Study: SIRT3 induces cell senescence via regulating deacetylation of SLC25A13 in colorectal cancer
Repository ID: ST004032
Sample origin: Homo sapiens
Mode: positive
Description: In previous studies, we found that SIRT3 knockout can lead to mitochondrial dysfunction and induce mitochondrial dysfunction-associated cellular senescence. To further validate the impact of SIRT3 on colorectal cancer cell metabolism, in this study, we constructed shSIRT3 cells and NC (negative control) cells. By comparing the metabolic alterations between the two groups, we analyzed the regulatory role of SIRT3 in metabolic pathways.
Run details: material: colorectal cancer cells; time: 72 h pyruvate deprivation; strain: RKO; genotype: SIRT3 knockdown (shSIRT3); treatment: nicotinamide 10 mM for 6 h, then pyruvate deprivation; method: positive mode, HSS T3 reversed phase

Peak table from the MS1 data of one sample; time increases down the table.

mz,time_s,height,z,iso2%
502.8223,81,1.1e6,-,-
132.1013,81,8.0e5,-,-
234.0241,81,8.0e5,-,-
336.9417,81,7.5e5,-,-
480.8403,81,7.2e5,-,-
649.8731,81,7.1e5,-,-
424.9571,81,6.4e5,-,-
171.1484,81,4.9e5,-,-
125.0958,81,4.7e5,-,-
122.0704,82,5.2e6,-,-
120.9658,82,5.0e6,-,-
283.0175,82,3.8e6,-,-
278.8794,82,2.5e6,-,-
249.0705,82,1.9e6,-,-
324.0438,82,1.8e6,-,-
155.0097,82,1.8e6,-,-
176.9915,82,1.6e6,-,-
126.0545,82,1.5e6,-,-
80.0498,82,1.3e6,-,-
302.0620,82,1.1e6,-,-
98.9876,82,1.1e6,-,-
284.0514,82,1.0e6,-,-
100.9885,82,1.0e6,-,-
94.0653,82,9.9e5,-,-
196.9602,82,8.5e5,-,-
97.0649,82,8.4e5,-,-
98.9871,82,8.4e5,-,-
135.0647,82,8.1e5,-,-
346.0254,82,7.4e5,-,-
97.1013,82,7.0e5,-,-
198.9734,82,6.3e5,-,-
402.9757,82,6.1e5,-,-
139.0747,82,5.4e5,-,-
511.8796,82,5.3e5,-,-
407.8953,82,3.7e5,-,-
195.0019,83,3.7e6,-,-
87.0807,83,2.0e6,-,-
320.8638,83,1.8e6,-,-
240.9238,83,1.7e6,-,-
216.9838,83,1.6e6,-,-
309.1275,83,1.6e6,-,-
112.9997,83,1.6e6,-,-
360.0668,83,8.8e5,-,-
404.8454,83,8.4e5,-,-
313.0280,83,8.2e5,-,-
274.9889,83,8.1e5,-,-
336.8376,83,7.9e5,-,-
117.0908,83,7.7e5,-,-
360.8817,83,6.1e5,-,-
249.0358,83,5.5e5,-,-
244.8953,83,4.8e5,-,-
382.0488,83,4.4e5,-,-
148.0387,83,4.0e5,-,-
111.0551,83,3.9e5,-,-
81.0702,83,4.7e6,1,-
222.0961,83,3.0e6,-,-
253.0070,83,2.3e6,-,-
365.1035,83,2.2e6,-,-
123.0742,83,2.2e6,-,-
189.0151,83,1.9e6,-,-
186.9994,83,1.7e6,-,-
86.0967,83,1.7e6,-,-
140.0813,83,1.7e6,-,-
260.0517,83,1.4e6,-,-
342.8457,83,1.3e6,-,-
81.0450,83,1.2e6,-,-
103.0753,83,1.1e6,-,-
107.0491,83,1.1e6,-,-
260.8611,83,9.0e5,-,-
364.0360,83,8.5e5,-,-
238.8613,83,8.0e5,-,-
140.9941,83,7.0e5,-,-
332.0726,83,6.2e5,-,-
274.8378,83,5.7e5,-,-
91.0391,83,5.3e5,-,-
119.0846,83,5.0e5,-,-
358.8193,83,4.7e5,-,-
299.0124,83,4.5e5,-,-
137.0592,83,4.1e5,-,-
163.0594,83,3.8e5,-,-
354.0753,84,5.4e6,-,-
252.1065,84,4.5e6,-,-
93.0548,84,3.6e6,-,-
200.0520,84,3.5e6,-,-
97.0284,84,2.3e6,-,-
222.0337,84,1.8e6,-,-
302.0831,84,1.6e6,-,-
190.9707,84,1.4e6,-,-
168.9889,84,1.3e6,-,-
474.0339,84,1.1e6,-,-
174.0753,84,9.2e5,-,-
302.0362,84,7.6e5,-,-
128.0451,84,3.8e5,-,-
348.0677,85,5.1e6,-,-
186.0752,85,4.7e6,-,-
83.0606,85,4.3e6,-,-
138.0544,85,4.3e6,-,-
274.0900,85,3.6e6,-,-
292.1010,85,3.1e6,-,-
205.0810,85,3.0e6,-,-
130.0688,85,2.5e6,-,-
489.1120,85,2.3e6,-,-
262.0909,85,1.6e6,-,-
192.0857,85,1.6e6,-,-
266.1079,85,1.4e6,-,-
160.0596,85,9.1e5,-,-
234.9967,85,8.2e5,-,-
124.0389,86,5.1e6,-,-
346.0391,86,4.5e6,-,-
170.0319,86,4.3e6,-,-
267.0574,86,3.6e6,-,-
668.0230,86,3.3e6,-,-
144.0649,86,3.2e6,-,-
217.0673,86,3.1e6,-,-
160.0338,86,3.0e6,-,-
176.0399,86,2.9e6,-,-
128.0702,86,1.9e6,-,-
96.0445,86,1.8e6,-,-
219.0965,86,1.8e6,-,-
369.0055,86,1.8e6,-,-
793.9886,86,1.6e6,-,-
98.0601,86,1.6e6,-,-
150.9970,86,1.6e6,-,-
173.0913,86,1.4e6,-,-
660.9966,86,1.3e6,-,-
772.0067,86,1.2e6,-,-
227.0626,86,1.0e6,-,-
148.0962,86,9.4e5,-,-
126.0658,86,9.2e5,-,-
260.1955,86,9.0e5,-,-
160.0961,86,6.5e5,-,-
162.0754,87,4.0e6,-,-
189.1226,87,1.8e6,-,-
731.9891,87,1.5e6,-,-
137.0452,87,9.5e5,-,-
200.9737,88,3.6e6,-,-
229.1536,88,2.0e6,-,-
127.0151,88,1.7e6,-,-
194.9658,88,1.1e6,-,-
320.9318,88,1.1e6,-,-
298.9500,88,1.0e6,-,-
148.9347,88,6.9e5,-,-
180.9031,88,3.0e6,-,-
222.8876,88,2.7e6,-,-
202.1792,88,2.5e6,-,-
101.0032,88,2.5e6,-,-
206.8930,88,2.4e6,-,-
258.9320,88,2.2e6,-,-
223.0331,88,2.1e6,-,-
280.8458,88,1.9e6,-,-
216.9217,88,1.4e6,-,-
98.9188,88,1.4e6,-,-
201.0513,88,1.3e6,-,-
112.8955,88,9.1e5,-,-
216.9475,88,8.9e5,-,-
224.8846,88,8.7e5,-,-
296.8196,88,8.0e5,-,-
316.8903,88,7.9e5,-,-
456.7178,88,7.8e5,-,-
260.9291,88,7.4e5,-,-
332.7488,88,7.1e5,-,-
318.8194,88,6.9e5,-,-
224.8639,88,6.7e5,-,-
434.7361,88,5.9e5,-,-
212.8380,88,5.4e5,-,-
245.0151,88,5.0e5,-,-
158.9635,88,4.4e5,-,-
322.8095,88,4.1e5,-,-
95.0605,88,3.2e5,-,-
140.0676,89,5.3e6,-,-
133.0796,89,5.2e6,-,-
162.0494,89,3.6e6,-,-
258.8165,89,2.6e6,-,-
314.7777,89,2.0e6,-,-
220.0078,89,1.2e6,-,-
208.8900,89,1.2e6,-,-
312.7806,89,1.2e6,-,-
222.8668,89,1.0e6,-,-
388.7100,89,9.7e5,-,-
274.7904,89,9.7e5,-,-
330.7517,89,9.7e5,-,-
340.8012,89,9.1e5,-,-
211.0679,89,8.4e5,-,-
241.1535,89,7.7e5,-,-
328.7546,89,7.0e5,-,-
396.7623,89,6.9e5,-,-
274.8378,89,5.9e5,-,-
324.8066,89,5.5e5,-,-
268.8928,89,5.4e5,-,-
318.7720,89,5.4e5,-,-
154.8797,89,5.2e5,-,-
334.7933,89,5.1e5,-,-
458.7150,89,5.0e5,-,-
492.6471,89,5.0e5,-,-
356.7751,89,5.0e5,-,-
472.6922,89,4.9e5,-,-
548.6080,89,4.4e5,-,-
504.6267,89,4.1e5,-,-
243.0965,89,4.1e5,-,-
119.0851,89,4.1e5,-,-
520.0975,89,3.8e5,-,-
436.7332,89,3.7e5,-,-
105.0730,89,3.7e5,-,-
342.7982,89,3.6e5,-,-
564.5818,89,3.1e5,-,-
96.9219,90,3.9e6,-,-
146.1646,90,2.1e6,-,-
272.7933,90,2.0e6,-,-
270.7962,90,1.5e6,-,-
723.0650,90,1.3e6,-,-
432.6916,90,1.2e6,-,-
430.6945,90,1.1e6,-,-
490.6497,90,8.4e5,-,-
799.0595,90,7.0e5,-,-
446.6683,90,6.6e5,-,-
214.8351,90,6.3e5,-,-
260.8136,90,6.1e5,-,-
248.1480,90,5.5e5,-,-
454.7208,90,5.1e5,-,-
651.1112,90,4.6e5,-,-
843.0225,90,4.3e5,-,-
354.7780,90,4.3e5,-,-
516.6735,90,4.1e5,-,-
178.0579,90,4.1e5,-,-
177.0239,90,4.0e5,-,-
673.0929,90,3.8e5,-,-
606.5661,90,3.8e5,-,-
276.8351,90,3.7e5,-,-
450.6626,90,3.6e5,-,-
256.8194,91,5.0e6,-,-
679.1014,91,4.7e6,1,9
308.0804,91,4.4e6,2,-
138.9059,91,4.1e6,-,-
254.8224,91,3.5e6,-,-
196.8642,91,2.2e6,-,-
701.0830,91,2.0e6,1,-
316.7747,91,1.5e6,-,-
372.7362,91,1.4e6,-,-
282.8429,91,1.2e6,-,-
374.7332,91,1.1e6,-,-
370.7393,91,8.5e5,-,-
448.6656,91,8.4e5,-,-
390.7071,91,7.3e5,-,-
207.9973,91,6.4e5,-,-
777.0774,91,6.0e5,-,-
821.0410,91,5.7e5,-,-
376.7302,91,5.7e5,-,-
402.0064,91,5.5e5,-,-
428.6976,91,5.2e5,-,-
142.9000,91,5.2e5,-,-
695.0746,91,5.0e5,-,-
298.8167,91,4.9e5,-,-
414.7332,91,4.2e5,-,-
378.7749,91,4.2e5,-,-
332.7960,91,4.0e5,-,-
374.7806,91,3.8e5,-,-
382.7650,91,3.7e5,-,-
373.0271,91,3.4e5,-,-
140.9029,92,3.0e6,-,-
198.8612,92,2.1e6,-,-
233.1121,92,1.7e6,-,-
252.9447,92,1.3e6,-,-
338.8042,92,1.0e6,-,-
260.8611,92,9.2e5,-,-
316.8222,92,8.9e5,-,-
200.8583,92,8.1e5,-,-
200.9058,92,7.2e5,-,-
398.7596,92,6.5e5,-,-
488.6523,92,6.4e5,-,-
234.0961,92,6.1e5,-,-
285.9156,92,4.9e5,-,-
484.1144,92,4.4e5,-,-
781.0230,92,4.1e5,-,-
90.9768,92,3.6e5,-,-
129.1382,92,3.2e5,-,-
156.0761,93,4.3e6,1,-
208.9812,93,3.6e6,-,-
230.9630,93,2.8e6,-,-
214.0134,93,2.6e6,-,-
146.0264,93,2.5e6,-,-
147.1121,93,1.7e6,-,-
150.0131,93,6.7e5,-,-
83.0219,93,5.5e5,-,-
310.9031,93,5.0e5,-,-
246.9369,93,4.2e5,-,-
273.9606,93,3.7e5,-,-
176.9916,93,3.1e5,-,-
431.9934,94,2.0e6,-,-
342.8456,94,6.9e5,-,-
207.9713,94,4.9e5,-,-
549.9073,94,3.9e5,-,-
350.9212,94,3.5e5,-,-
110.0711,94,1.0e6,-,-
489.9519,94,9.0e5,-,-
185.0412,94,6.2e5,-,-
280.0905,94,6.2e5,-,-
128.0314,94,5.1e5,-,-
547.9101,94,3.8e5,-,-
347.0488,94,3.8e5,-,-
372.9030,94,3.4e5,-,-
76.0217,94,3.2e5,-,-
134.0183,94,3.1e5,-,-
258.8640,95,1.3e6,-,-
185.0315,95,1.0e6,-,-
447.9672,95,5.5e5,-,-
491.9488,95,5.4e5,-,-
263.1224,95,4.2e5,-,-
322.8608,95,3.3e5,-,-
260.0257,95,3.3e5,-,-
609.9093,95,3.2e5,-,-
142.0469,96,2.0e6,-,-
368.0271,96,1.5e6,-,-
390.0087,96,1.2e6,-,-
320.8640,96,8.9e5,-,-
433.9901,96,7.9e5,-,-
551.9514,96,6.0e5,-,-
169.9850,96,5.4e5,-,-
466.0028,96,4.2e5,-,-
382.0272,96,3.5e5,-,-
310.9975,96,3.5e5,-,-
509.9672,96,3.3e5,-,-
207.0133,96,3.3e5,-,-
169.0576,97,4.2e6,-,-
346.0454,97,3.4e6,-,-
493.9934,97,2.3e6,-,-
472.0117,97,2.1e6,1,-
106.0498,97,1.9e6,-,-
142.0258,97,1.8e6,-,-
143.0333,97,1.7e6,-,-
121.0645,97,1.1e6,-,-
360.0451,97,9.6e5,-,-
155.0419,97,8.8e5,-,-
156.0260,97,8.6e5,-,-
613.9510,97,6.4e5,-,-
148.0032,97,4.6e5,-,-
515.9752,97,4.4e5,-,-
121.0685,97,3.9e5,-,-
305.9475,97,3.6e5,-,-
637.1535,97,3.6e5,-,-
451.0324,97,3.4e5,-,-
143.9875,98,6.1e5,-,-
124.9371,98,4.9e5,-,-
487.9857,98,4.6e5,-,-
348.0424,98,4.3e5,-,-
391.9216,98,3.4e5,-,-
399.1423,99,4.8e5,-,-
163.1151,99,4.3e5,-,-
283.9869,99,3.1e5,-,-
450.0296,100,2.5e6,-,-
126.0545,100,1.7e6,-,-
216.0621,100,7.0e5,-,-
172.9763,100,5.8e5,-,-
148.9968,100,3.1e5,-,-
404.8455,100,3.1e5,-,-
262.9056,101,3.2e6,-,-
289.9997,101,9.6e5,-,-
333.9633,101,8.2e5,-,-
409.9579,101,4.1e5,-,-
431.9398,101,3.5e5,-,-
122.0709,101,2.9e6,-,-
240.9237,101,9.3e5,-,-
591.9698,101,6.0e5,-,-
212.9525,101,4.7e5,-,-
127.0151,101,4.1e5,-,-
123.1165,101,4.0e5,-,-
102.0549,102,4.3e6,-,-
382.8637,102,1.2e6,-,-
190.9707,102,7.5e5,-,-
119.0852,102,5.1e5,-,-
249.1545,102,3.5e5,-,-
323.0097,102,3.4e5,-,-
502.8218,102,3.1e5,-,-
100.9884,103,4.4e5,-,-
261.0356,103,3.6e5,-,-
109.0283,104,8.1e5,-,-
116.9945,104,6.0e5,-,-
196.9602,104,3.8e5,-,-
242.1122,104,3.7e5,-,-
569.9876,105,3.7e5,-,-
109.1010,106,1.6e6,-,-
173.0202,106,1.2e6,-,-
113.0231,106,9.0e5,-,-
136.0751,106,5.4e5,-,-
168.9889,106,5.1e5,-,-
313.0277,106,3.9e5,-,-
98.9808,106,3.4e5,-,-
96.8411,106,3.3e5,-,-
279.1174,107,4.2e5,-,-
187.1069,107,3.2e5,-,-
263.1449,107,1.2e6,-,-
140.0700,107,7.1e5,-,-
298.9499,107,6.7e5,-,-
212.0421,107,3.4e5,-,-
283.1247,108,2.2e6,1,-
132.0814,108,4.6e5,-,-
178.9918,109,4.2e6,-,-
124.0389,109,1.8e6,-,-
338.0633,109,9.6e5,-,-
140.9941,109,6.1e5,-,-
254.9740,109,5.6e5,-,-
